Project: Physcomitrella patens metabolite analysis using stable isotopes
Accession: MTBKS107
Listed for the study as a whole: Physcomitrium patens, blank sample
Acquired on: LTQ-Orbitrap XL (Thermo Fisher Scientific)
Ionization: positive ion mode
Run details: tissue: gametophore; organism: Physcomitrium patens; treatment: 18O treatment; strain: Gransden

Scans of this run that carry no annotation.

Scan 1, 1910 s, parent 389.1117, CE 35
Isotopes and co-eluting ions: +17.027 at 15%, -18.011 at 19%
133.1521 ... 5
149.1564 ... 15
166.8938 ... 5
223.1724 ... 8
281.2435 ... 3
296.9364 ... 100
307.0716 ... 2
347.3872 ... 3
370.4278 ... 6
371.1197 ... 14
372.0706 ... 2

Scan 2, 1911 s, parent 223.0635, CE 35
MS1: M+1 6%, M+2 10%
182.9499 ... 13
208.0876 ... 100
210.0259 ... 10

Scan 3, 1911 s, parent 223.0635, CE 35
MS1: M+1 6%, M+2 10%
184.0412 ... 3
209.0551 ... 100
211.0011 ... 9

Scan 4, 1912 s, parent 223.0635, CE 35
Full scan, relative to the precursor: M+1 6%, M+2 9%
183.0290 ... 3
207.0608 ... 100
208.1406 ... 20
209.0859 ... 9
210.0133 ... 2

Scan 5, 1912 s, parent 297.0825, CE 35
279.1827 ... 2
281.0370 ... 100

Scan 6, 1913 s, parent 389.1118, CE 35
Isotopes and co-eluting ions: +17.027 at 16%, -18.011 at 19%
149.1596 ... 13
166.8311 ... 9
223.1251 ... 4
280.9551 ... 3
297.0255 ... 100
325.0494 ... 4
347.7382 ... 3
353.2583 ... 3
370.9962 ... 27
372.0654 ... 3

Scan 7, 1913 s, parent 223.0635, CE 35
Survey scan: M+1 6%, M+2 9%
183.0563 ... 12
207.1946 ... 9
208.0697 ... 100
210.1030 ... 8

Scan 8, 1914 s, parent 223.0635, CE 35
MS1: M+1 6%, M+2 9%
184.0953 ... 4
207.2359 ... 3
209.0442 ... 100
211.1123 ... 8

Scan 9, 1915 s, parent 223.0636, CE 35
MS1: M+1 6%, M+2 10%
183.0971 ... 2
207.1053 ... 100
208.1489 ... 19
209.0377 ... 8
210.0395 ... 2

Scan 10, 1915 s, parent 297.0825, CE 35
281.0757 ... 100

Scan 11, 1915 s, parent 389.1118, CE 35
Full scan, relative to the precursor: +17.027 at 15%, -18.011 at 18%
133.0429 ... 4
149.1467 ... 13
167.0484 ... 10
223.1816 ... 6
281.0403 ... 4
296.9633 ... 100
324.9356 ... 3
342.9766 ... 4
353.0676 ... 4
370.4388 ... 3
371.1025 ... 21
372.2638 ... 4

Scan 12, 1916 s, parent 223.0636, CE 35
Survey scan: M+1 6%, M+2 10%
182.9940 ... 11
207.1056 ... 7
208.1001 ... 100
210.1001 ... 7

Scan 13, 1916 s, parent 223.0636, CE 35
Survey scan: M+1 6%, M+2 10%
184.0461 ... 3
207.0582 ... 3
209.0631 ... 100
210.9809 ... 9

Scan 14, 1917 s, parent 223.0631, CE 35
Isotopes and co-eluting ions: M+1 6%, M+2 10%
182.9691 ... 2
207.1089 ... 100
208.1309 ... 21
209.0799 ... 9
210.0795 ... 2

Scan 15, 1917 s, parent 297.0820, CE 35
281.0719 ... 100

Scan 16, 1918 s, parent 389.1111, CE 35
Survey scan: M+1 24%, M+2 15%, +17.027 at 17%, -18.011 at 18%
149.1478 ... 11
166.8224 ... 8
223.1035 ... 6
281.1577 ... 3
296.8723 ... 100
324.9348 ... 3
348.0084 ... 3
370.8996 ... 24

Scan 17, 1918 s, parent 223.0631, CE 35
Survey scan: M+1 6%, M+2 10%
182.9703 ... 14
207.0782 ... 6
208.0714 ... 100
210.0527 ... 7

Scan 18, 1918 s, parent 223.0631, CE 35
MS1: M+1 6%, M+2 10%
184.0584 ... 4
207.1294 ... 2
208.1024 ... 2
209.0859 ... 100
210.9948 ... 9

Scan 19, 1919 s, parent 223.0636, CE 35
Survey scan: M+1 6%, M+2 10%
183.0919 ... 3
207.1047 ... 100
208.1318 ... 18
209.0609 ... 10
210.0297 ... 2

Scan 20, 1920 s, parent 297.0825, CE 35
281.1039 ... 100

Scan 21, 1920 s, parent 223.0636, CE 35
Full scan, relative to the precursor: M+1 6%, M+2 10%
183.0332 ... 13
207.0385 ... 6
208.0933 ... 100
210.0498 ... 8

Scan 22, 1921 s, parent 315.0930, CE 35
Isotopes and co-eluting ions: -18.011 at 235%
107.8690 ... 3
133.1008 ... 4
173.1658 ... 3
211.0946 ... 2
222.9826 ... 12
226.9667 ... 2
237.2072 ... 3
239.0601 ... 3
241.0575 ... 9
242.8561 ... 3
248.2339 ... 2
251.0928 ... 2
252.9859 ... 3
255.1243 ... 6
258.3153 ... 2
269.1174 ... 11
271.0928 ... 4
272.7794 ... 9
273.8897 ... 35
279.1635 ... 8
282.1686 ... 3
283.3093 ... 2
284.1097 ... 3
286.8775 ... 4
296.8809 ... 100
298.1921 ... 23
298.9808 ... 5
305.8989 ... 6

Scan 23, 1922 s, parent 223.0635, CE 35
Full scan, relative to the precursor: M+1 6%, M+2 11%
182.9226 ... 3
207.1181 ... 100
208.0895 ... 18
209.0965 ... 9

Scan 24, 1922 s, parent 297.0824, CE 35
279.3545 ... 2
281.0787 ... 100

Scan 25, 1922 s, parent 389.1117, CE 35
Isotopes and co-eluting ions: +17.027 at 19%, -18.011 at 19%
149.1501 ... 14
223.1109 ... 7
296.9676 ... 100
325.1046 ... 3
326.0199 ... 2
333.0889 ... 2
343.6786 ... 3
347.8382 ... 3
352.9428 ... 3
371.0830 ... 28

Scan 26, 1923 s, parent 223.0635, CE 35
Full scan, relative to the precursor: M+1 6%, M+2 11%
183.0878 ... 12
207.0959 ... 7
208.0783 ... 100
210.0553 ... 8

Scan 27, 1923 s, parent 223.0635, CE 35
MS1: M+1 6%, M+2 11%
184.0885 ... 4
207.1979 ... 2
209.0950 ... 100
211.0298 ... 9

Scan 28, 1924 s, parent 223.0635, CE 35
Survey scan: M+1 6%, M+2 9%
183.0639 ... 2
207.0435 ... 100
208.0595 ... 21
209.0632 ... 10

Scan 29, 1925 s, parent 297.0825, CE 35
281.1150 ... 100

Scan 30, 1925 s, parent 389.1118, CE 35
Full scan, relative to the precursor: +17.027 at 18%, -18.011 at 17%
133.0919 ... 2
149.1557 ... 11
166.9320 ... 5
223.1966 ... 6
281.0637 ... 5
296.9344 ... 100
343.2047 ... 3
371.0343 ... 26

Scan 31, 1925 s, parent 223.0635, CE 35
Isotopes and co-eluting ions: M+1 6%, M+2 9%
183.0626 ... 13
207.1532 ... 8
208.1121 ... 100
210.1008 ... 8

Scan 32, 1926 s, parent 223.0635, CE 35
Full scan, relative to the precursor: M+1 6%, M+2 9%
184.0665 ... 4
207.1631 ... 3
209.0512 ... 100
211.0355 ... 9

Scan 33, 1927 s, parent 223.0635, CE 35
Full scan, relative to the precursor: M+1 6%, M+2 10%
183.0266 ... 3
207.0809 ... 100
208.0531 ... 21
209.0626 ... 9
210.0466 ... 2

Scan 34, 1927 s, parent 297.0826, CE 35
281.1018 ... 100

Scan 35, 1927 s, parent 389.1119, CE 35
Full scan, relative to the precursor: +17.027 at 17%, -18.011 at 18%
149.1147 ... 10
166.8915 ... 8
223.1951 ... 4
281.1196 ... 3
297.0000 ... 100
347.7986 ... 2
353.0829 ... 2
371.1122 ... 18

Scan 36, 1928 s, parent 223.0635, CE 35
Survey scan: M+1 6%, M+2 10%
182.9287 ... 12
207.2225 ... 7
208.0890 ... 100
210.0329 ... 8

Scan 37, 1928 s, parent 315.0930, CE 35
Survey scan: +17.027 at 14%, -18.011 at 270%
107.0743 ... 3
108.9749 ... 2
171.1123 ... 4
173.1993 ... 2
223.1323 ... 10
237.0287 ... 2
243.2996 ... 2
259.1523 ... 6
269.0315 ... 6
271.0115 ... 4
272.9146 ... 4
274.0315 ... 20
279.2846 ... 10
287.3265 ... 7
288.0038 ... 3
292.0453 ... 3
293.9705 ... 3
296.9540 ... 100
298.3256 ... 21
299.1626 ... 13
305.8888 ... 8

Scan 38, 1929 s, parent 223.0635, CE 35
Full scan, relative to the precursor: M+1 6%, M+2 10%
182.9733 ... 3
207.0588 ... 100
208.1155 ... 21
209.1091 ... 9

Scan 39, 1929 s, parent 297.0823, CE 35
281.0949 ... 100

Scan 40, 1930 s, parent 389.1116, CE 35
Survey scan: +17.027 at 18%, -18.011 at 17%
149.1069 ... 12
167.1027 ... 4
223.0526 ... 7
281.1420 ... 2
297.1053 ... 100
325.0713 ... 3
326.3705 ... 2
353.3283 ... 3
371.0828 ... 25

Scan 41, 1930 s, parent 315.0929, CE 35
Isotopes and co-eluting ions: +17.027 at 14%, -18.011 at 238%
154.1244 ... 2
185.2048 ... 3
202.2349 ... 2
216.1159 ... 3
220.2066 ... 6
223.0412 ... 6
243.1260 ... 3
251.3012 ... 3
257.1969 ... 5
258.2759 ... 27
268.7855 ... 8
271.2560 ... 4
273.9831 ... 36
284.1733 ... 4
286.3167 ... 3
287.0149 ... 5
291.9448 ... 2
294.2617 ... 3
297.0190 ... 100
298.2712 ... 10
299.1736 ... 5
305.3105 ... 3

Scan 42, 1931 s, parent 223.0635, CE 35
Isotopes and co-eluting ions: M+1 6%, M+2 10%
182.9921 ... 12
207.2182 ... 8
208.0605 ... 100
210.0303 ... 8

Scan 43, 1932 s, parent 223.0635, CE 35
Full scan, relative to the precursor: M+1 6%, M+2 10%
183.0138 ... 3
207.0606 ... 100
208.1230 ... 20
209.0695 ... 8

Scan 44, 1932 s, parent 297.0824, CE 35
279.2253 ... 2
281.0774 ... 100

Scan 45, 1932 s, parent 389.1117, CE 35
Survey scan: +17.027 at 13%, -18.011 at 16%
133.0358 ... 2
149.1169 ... 6
166.8766 ... 12
223.1451 ... 7
296.9514 ... 100
325.1782 ... 2
353.1424 ... 2
371.1018 ... 19

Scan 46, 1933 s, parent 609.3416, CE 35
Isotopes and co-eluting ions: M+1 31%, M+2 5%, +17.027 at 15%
257.9874 ... 13
331.1188 ... 11
341.3279 ... 7
354.3502 ... 10
363.3676 ... 12
435.7216 ... 14
441.9534 ... 13
455.4531 ... 9
466.8276 ... 15
478.9186 ... 7
501.2313 ... 15
511.4014 ... 100
518.9548 ... 7
529.3028 ... 87
546.3428 ... 11
549.1310 ... 14
562.8358 ... 8
564.1577 ... 17
568.0143 ... 14
572.8525 ... 47
573.9565 ... 10
585.6850 ... 19
589.2681 ... 23
590.9543 ... 40
591.7504 ... 13
592.3834 ... 14
593.1585 ... 13
594.2015 ... 13

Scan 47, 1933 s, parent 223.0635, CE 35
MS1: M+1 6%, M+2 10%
182.9314 ... 13
207.2232 ... 7
208.0899 ... 100
210.0565 ... 9

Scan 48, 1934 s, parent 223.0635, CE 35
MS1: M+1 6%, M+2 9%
182.9579 ... 2
207.1044 ... 100
208.1262 ... 18
209.0885 ... 9

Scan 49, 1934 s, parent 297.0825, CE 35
279.2401 ... 2
281.1030 ... 100

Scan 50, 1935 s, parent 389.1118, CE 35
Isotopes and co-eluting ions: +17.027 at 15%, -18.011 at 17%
133.1002 ... 3
149.1075 ... 9
166.9673 ... 6
223.1978 ... 5
281.0703 ... 3
296.9324 ... 100
326.1023 ... 3
353.3039 ... 2
371.1044 ... 24
372.3672 ... 3

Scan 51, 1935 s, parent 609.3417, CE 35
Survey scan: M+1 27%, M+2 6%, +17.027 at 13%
194.9733 ... 7
213.1484 ... 4
282.1411 ... 3
343.0883 ... 10
411.2754 ... 8
413.1849 ... 8
428.1738 ... 7
428.9056 ... 8
437.3424 ... 11
443.8458 ... 12
450.7985 ... 5
511.4583 ... 57
517.0526 ... 4
529.4333 ... 41
536.8453 ... 8
549.9157 ... 12
562.9531 ... 14
568.0267 ... 3
570.8050 ... 10
572.3220 ... 8
573.1422 ... 6
574.4354 ... 5
577.8851 ... 4
582.2826 ... 11
586.0600 ... 5
591.1631 ... 100
592.1653 ... 21
593.2382 ... 26
